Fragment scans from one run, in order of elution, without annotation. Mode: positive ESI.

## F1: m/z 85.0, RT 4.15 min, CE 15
72.5 999

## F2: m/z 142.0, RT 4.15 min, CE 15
124.7 999
76.7 926
113.0 853
62.3 658
104.0 641
107.7 600
111.5 577
81.4 519
83.1 438
105.9 438
79.6 422
82.6 365
95.8 365
54.7 340
98.8 325
124.5 309
117.8 300
90.5 284
54.4 276
136.4 276
98.0 260
125.0 242
105.1 170
97.9 146
57.0 122
90.0 122

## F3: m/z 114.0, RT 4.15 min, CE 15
114.3 999
50.8 906
94.1 604
110.5 580
71.3 349

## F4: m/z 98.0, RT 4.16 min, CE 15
60.4 999
80.0 443

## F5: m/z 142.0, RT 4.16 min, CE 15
102.0 999
104.0 694

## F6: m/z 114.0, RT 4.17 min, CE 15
114.1 999

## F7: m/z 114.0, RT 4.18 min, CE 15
104.4 999
107.1 966
64.9 788
106.8 633
101.7 578
103.7 544
103.2 422
61.2 411
72.9 411
81.8 410
70.3 322
54.5 300
109.1 267
92.3 233
71.4 231
60.4 222
50.9 200
75.2 200
78.0 189
101.7 166
102.7 166

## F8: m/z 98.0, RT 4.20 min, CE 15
70.0 999

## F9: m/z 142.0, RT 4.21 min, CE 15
101.0 999
61.0 438
117.3 428
63.3 235
102.0 224

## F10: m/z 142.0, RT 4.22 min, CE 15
104.0 999
102.0 960
94.9 882

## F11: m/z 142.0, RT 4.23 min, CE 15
140.2 999
108.1 754
76.2 675
139.7 675
52.2 666
87.5 658
140.4 543
59.2 515
113.7 473
89.7 438
86.9 333
86.2 316
120.0 316
141.7 307
64.2 298
132.1 280
115.1 272
53.4 254
88.3 245
65.8 237
108.4 237
118.0 167
63.0 131
99.1 131

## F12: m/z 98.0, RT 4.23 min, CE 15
87.1 999
81.7 524

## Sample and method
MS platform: Waters SYNAPT G2-S
